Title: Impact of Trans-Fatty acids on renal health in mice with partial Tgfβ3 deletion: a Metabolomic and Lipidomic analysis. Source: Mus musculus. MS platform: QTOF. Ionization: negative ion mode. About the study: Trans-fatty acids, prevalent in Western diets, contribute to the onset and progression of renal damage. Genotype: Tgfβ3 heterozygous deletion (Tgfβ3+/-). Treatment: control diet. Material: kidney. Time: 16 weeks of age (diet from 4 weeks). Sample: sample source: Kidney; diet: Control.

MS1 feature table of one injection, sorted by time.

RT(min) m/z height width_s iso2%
32.84 1012.928 1.0e3 15 -
32.84 674.959 1.0e3 94 -
32.84 282.989 1.0e3 24 -
32.84 854.968 1.0e3 49 -
32.86 624.964 1.2e3 61 -
32.86 754.974 1.2e3 34 -
32.86 232.991 1.1e3 21 -
32.88 1215.982 2.2e3 55 -
32.88 212.980 2.0e3 26 -
32.88 312.975 1.9e3 43 -
32.88 904.964 1.2e3 36 -
32.89 60.988 1.1e3 13 -
32.91 912.936 1.3e3 41 -
32.91 374.987 1.2e3 14 -
32.91 274.991 9.6e2 19 -
32.93 588.896 1.5e3 32 -
32.93 119.942 1.1e3 35 -
32.94 1265.979 1.3e3 51 -
32.96 174.908 1.1e3 35 -
32.99 362.941 1.1e3 27 -
33.03 316.948 3.1e3 35 -
33.03 341.109 1.0e3 37 -
33.03 330.897 1.0e3 34 -
33.03 726.964 9.5e2 39 -
33.04 462.881 1.7e3 37 -
33.04 530.869 1.2e3 32 -
33.06 452.921 1.4e3 33 -
33.09 188.933 1.4e3 12 -
33.09 598.854 1.1e3 34 -
33.09 114.931 1.1e3 12 -
33.11 326.903 3.0e3 39 -
33.11 1023.976 2.7e3 734 -
33.13 394.893 4.0e3 38 -
33.13 597.856 1.0e3 31 -
33.13 290.926 1.0e3 15 -
33.14 104.929 3.1e3 41 -
33.14 202.940 2.7e3 40 -
33.14 258.916 2.4e3 38 -
33.14 384.935 2.0e3 34 -
33.14 461.882 1.3e3 25 -
